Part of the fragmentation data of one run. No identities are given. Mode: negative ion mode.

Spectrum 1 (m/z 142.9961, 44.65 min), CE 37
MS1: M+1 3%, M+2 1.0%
50.5706(58) 57.7343(71) 63.2995(62) 75.0088(999) 80.9505(75) 90.1159(61) 93.4685(74)

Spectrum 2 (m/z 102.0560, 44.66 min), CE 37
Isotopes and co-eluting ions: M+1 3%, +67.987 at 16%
56.5502(661) 61.2766(625) 72.3757(999) 72.3792(741) 102.0562(713)

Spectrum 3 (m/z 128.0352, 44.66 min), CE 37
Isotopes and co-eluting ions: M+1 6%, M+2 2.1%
51.1656(135) 54.4332(142) 56.3864(161) 72.3963(337) 74.7927(141) 76.2283(161) 77.3689(182) 109.9720(171) 125.8645(171) 128.0358(999)

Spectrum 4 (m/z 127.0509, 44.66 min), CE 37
126.9051(999) 127.0514(8)

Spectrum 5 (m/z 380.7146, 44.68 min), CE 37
69.0149(35) 72.0213(49) 72.0246(48) 91.1155(27) 126.9052(999) 360.2597(44) 380.7167(54)

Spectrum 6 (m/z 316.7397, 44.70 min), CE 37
70.0850(19) 112.9858(139) 126.9052(241) 127.1235(22) 129.9101(22) 171.7971(28) 223.0654(24) 316.7396(999)

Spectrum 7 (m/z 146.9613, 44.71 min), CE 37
50.9359(830) 52.1442(836) 59.4396(731) 63.3100(783) 115.4527(822) 133.6876(999)

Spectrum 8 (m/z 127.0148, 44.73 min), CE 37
126.9052(999)

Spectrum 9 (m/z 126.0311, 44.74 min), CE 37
53.4681(155) 61.2274(172) 68.7640(147) 70.2107(164) 71.2791(999) 72.6032(174)

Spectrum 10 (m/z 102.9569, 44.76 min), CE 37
51.0621(756) 51.9190(769) 52.9693(743) 55.9087(909) 55.9119(947) 61.0247(856) 62.0250(999) 68.9346(980) 70.9930(867) 71.9143(851) 72.0964(843) 72.9389(825) 76.9473(812) 79.9871(948) 80.0837(954) 83.0237(947) 86.9446(894)

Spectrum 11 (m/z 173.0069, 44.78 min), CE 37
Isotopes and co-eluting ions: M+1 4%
75.0088(999) 154.9477(340)

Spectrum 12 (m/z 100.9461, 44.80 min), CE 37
50.7501(81) 51.6076(77) 71.0103(428) 71.0145(153) 81.7417(89) 87.4145(83) 100.9463(999)

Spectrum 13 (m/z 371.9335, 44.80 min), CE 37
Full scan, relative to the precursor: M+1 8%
89.7505(226) 126.9051(999) 128.6008(226) 143.3207(201) 158.1911(210) 355.3213(252)

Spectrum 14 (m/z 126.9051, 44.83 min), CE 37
126.9051(999)

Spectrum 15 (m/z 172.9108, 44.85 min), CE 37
75.0088(999) 154.9476(299)

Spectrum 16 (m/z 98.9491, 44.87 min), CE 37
53.0493(26) 55.9709(28) 82.9540(34) 98.9490(999)

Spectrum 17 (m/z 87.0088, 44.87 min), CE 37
62.8347(890) 78.5603(999)

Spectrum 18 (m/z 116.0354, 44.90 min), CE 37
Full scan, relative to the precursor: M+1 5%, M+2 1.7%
51.7832(565) 72.4190(999) 74.8732(619) 79.5233(520) 89.3229(515) 97.3838(479) 101.9078(547) 102.7579(550)

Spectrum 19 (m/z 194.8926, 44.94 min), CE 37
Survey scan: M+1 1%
126.9052(999) 194.8929(34)

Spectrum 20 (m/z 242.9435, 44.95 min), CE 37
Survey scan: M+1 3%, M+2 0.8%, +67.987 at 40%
118.9663(95) 135.1306(70) 146.9613(585) 153.1804(59) 174.9566(999) 207.1510(60)

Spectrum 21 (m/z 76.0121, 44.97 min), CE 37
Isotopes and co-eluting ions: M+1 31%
52.6434(129) 76.0123(999)

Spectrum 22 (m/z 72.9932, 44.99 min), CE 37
72.9726(999)

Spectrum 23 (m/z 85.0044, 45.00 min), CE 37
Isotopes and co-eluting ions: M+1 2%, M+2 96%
60.5116(616) 63.6612(543) 66.4935(500) 85.0046(999)

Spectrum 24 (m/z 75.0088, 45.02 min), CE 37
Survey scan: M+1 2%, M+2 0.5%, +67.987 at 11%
72.9931(72) 75.0088(999)

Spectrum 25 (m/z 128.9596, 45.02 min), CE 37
62.8731(874) 77.3064(870) 113.2424(999)

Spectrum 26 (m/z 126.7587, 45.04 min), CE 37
126.9052(999)

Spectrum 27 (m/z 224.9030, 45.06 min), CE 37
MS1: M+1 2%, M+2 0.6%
126.9051(999) 224.9037(38)

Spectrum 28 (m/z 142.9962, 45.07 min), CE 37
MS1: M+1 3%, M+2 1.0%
72.9716(133) 75.0089(999) 82.8649(69) 114.7949(76) 122.0914(72)

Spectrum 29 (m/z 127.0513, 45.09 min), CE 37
126.9052(999) 127.0488(10)

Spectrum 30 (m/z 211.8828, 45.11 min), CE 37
70.9963(73) 126.9050(999) 199.0574(67) 206.0286(85)

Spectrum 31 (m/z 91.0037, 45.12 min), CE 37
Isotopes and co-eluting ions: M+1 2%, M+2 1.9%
68.6021(740) 73.3282(999) 79.1170(864)

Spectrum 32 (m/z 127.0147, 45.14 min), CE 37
126.9052(999)

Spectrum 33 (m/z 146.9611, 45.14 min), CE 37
64.9821(999) 107.6988(820) 136.2626(836)

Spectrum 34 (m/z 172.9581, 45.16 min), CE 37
75.0088(999) 154.9476(447) 172.9581(22)

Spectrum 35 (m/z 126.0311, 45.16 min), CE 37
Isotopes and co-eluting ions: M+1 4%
60.5879(673) 61.5964(745) 89.1001(838) 93.9241(732) 126.0302(999)

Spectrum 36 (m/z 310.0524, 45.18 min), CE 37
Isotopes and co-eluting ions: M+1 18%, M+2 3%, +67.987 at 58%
51.5250(477) 59.5336(433) 59.8441(435) 102.0562(999) 119.5667(450) 158.8113(493) 174.0766(476) 191.2818(449)

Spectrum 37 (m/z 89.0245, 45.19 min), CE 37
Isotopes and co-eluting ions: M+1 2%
71.2773(203) 71.2807(134) 89.0245(999)

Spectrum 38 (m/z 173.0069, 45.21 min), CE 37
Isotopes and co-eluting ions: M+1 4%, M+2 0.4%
71.2376(55) 71.2413(37) 75.0088(999) 97.3834(24) 154.9476(369)

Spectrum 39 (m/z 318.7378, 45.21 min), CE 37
53.9680(27) 71.7364(29) 78.7040(29) 82.5813(31) 96.6795(30) 102.4748(34) 126.9052(194) 212.3447(31) 260.3587(31) 268.4343(31) 318.7377(999)

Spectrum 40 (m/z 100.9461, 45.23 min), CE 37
76.2106(67) 80.2250(72) 98.0701(79) 100.9461(999)

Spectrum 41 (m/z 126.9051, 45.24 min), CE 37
126.9050(999)

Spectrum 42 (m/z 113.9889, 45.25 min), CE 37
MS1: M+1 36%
69.1167(999) 74.4258(746) 99.7101(797) 108.9143(819)

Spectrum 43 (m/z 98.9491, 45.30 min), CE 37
60.9386(27) 63.7524(30) 72.5969(46) 72.6428(29) 82.9541(48) 98.9492(999)

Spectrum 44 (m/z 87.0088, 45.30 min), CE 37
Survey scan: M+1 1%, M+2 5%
78.8290(999)

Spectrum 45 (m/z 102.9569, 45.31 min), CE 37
58.6287(962) 61.1586(903) 78.7365(999)

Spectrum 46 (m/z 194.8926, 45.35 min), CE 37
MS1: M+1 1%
126.9049(999) 194.8932(33)

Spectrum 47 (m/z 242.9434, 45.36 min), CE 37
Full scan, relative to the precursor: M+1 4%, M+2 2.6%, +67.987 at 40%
54.8393(65) 65.7898(59) 71.7206(77) 71.7242(242) 77.3957(72) 82.6542(56) 118.9667(311) 135.5266(62) 136.1964(61) 146.9613(999) 174.9559(969) 180.4572(71)

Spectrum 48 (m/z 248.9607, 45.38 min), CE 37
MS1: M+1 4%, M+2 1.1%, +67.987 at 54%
71.3667(70) 72.1155(290) 72.1553(84) 80.3882(76) 82.3918(67) 112.9858(999) 118.3499(62) 141.4246(71) 184.8530(80) 192.1694(83)

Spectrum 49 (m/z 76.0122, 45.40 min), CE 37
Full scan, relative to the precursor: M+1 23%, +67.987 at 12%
53.1345(226) 53.4225(232) 54.1085(213) 76.0121(999)

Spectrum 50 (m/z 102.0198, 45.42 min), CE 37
50.0363(743) 58.5717(781) 69.3798(836) 75.9178(832) 76.4055(782) 77.2910(827) 79.3411(831) 87.5504(999)

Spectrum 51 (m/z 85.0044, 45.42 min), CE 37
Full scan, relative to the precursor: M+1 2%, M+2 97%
64.0739(610) 67.2027(587) 67.6127(550) 85.0047(999)

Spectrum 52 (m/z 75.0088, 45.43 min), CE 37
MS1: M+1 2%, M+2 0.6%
72.9932(67) 75.0088(999)

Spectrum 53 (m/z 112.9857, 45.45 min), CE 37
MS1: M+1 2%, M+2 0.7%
52.6559(574) 72.3598(999)

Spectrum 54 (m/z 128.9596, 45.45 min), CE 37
50.6030(799) 67.9753(789) 106.9486(795) 107.3824(769) 114.6731(999)

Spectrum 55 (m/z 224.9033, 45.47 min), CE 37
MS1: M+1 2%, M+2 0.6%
126.9051(999) 224.9030(27)

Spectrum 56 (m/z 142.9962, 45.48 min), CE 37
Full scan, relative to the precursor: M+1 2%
53.9146(55) 72.1288(108) 75.0087(999)

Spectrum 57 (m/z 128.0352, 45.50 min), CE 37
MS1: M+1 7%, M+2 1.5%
71.0090(560) 71.0131(342) 102.9345(130) 104.0098(134) 128.0349(999)

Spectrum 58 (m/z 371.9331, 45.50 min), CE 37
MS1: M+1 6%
55.9132(196) 126.9052(999) 135.1577(203) 222.0358(210) 290.2495(256)

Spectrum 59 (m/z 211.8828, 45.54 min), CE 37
91.6417(63) 110.2588(61) 119.6637(77) 126.9052(999) 131.8242(80)

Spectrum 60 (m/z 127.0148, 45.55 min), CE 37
126.9052(999)

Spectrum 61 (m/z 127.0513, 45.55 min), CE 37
126.9051(999) 127.0480(6)

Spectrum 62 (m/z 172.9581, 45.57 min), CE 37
72.0734(25) 75.0089(999) 154.9476(400) 172.9588(28)

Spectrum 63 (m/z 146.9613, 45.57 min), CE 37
65.2341(994) 101.9820(999) 103.5766(867) 137.1894(809) 139.5773(923)

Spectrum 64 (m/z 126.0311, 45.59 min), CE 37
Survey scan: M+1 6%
50.5839(809) 64.3184(720) 72.5870(893) 117.6524(999)

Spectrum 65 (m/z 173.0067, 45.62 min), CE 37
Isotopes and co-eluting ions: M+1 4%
75.0088(999) 154.9476(369)

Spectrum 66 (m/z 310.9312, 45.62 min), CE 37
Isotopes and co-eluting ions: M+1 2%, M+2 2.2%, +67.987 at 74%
53.8457(95) 74.6941(87) 115.4951(103) 124.8518(117) 146.9613(202) 174.9562(999)

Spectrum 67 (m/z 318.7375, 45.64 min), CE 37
70.3457(38) 101.4512(40) 104.3223(37) 126.9053(249) 301.8978(42) 312.5849(41) 318.7381(999)

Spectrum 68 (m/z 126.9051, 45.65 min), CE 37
126.9052(999)

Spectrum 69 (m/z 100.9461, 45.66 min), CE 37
61.8658(108) 71.2838(460) 90.6512(103) 97.3895(146) 100.9460(999)

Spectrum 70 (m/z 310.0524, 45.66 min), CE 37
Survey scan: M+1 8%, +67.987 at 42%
99.8638(703) 102.0563(633) 170.0441(999) 212.1570(605)

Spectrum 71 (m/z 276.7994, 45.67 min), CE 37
52.8356(25) 72.6679(35) 94.4363(22) 108.3259(20) 122.4781(26) 126.9052(999) 133.4341(24) 184.6899(23) 256.3943(22) 266.6360(28) 276.7996(596)

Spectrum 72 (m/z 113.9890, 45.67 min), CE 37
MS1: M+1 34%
54.0821(711) 56.9452(856) 59.8893(936) 60.9807(813) 64.0505(889) 73.0172(842) 73.0215(999) 83.8698(795) 90.0209(725) 95.9665(907) 109.1441(937) 109.8933(742) 110.0136(864)

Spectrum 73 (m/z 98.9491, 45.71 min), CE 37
61.0226(27) 66.5198(26) 69.5595(26) 69.6325(28) 73.0607(53) 96.4493(26) 98.9492(999)

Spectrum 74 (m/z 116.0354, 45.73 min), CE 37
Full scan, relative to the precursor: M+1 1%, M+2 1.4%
58.3744(860) 65.3739(815) 96.6214(999) 104.6120(836)

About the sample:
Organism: Mus musculus
Instrument: Thermo Q Exactive Plus Orbitrap
Treatment: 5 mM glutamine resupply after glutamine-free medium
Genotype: wild type
Time: 60 min after glutamine
Material: primary hepatocytes
Sample: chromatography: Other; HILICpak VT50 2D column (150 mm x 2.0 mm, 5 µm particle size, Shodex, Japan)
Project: GLS2KO vs WT mouse hepatocytes
Accession: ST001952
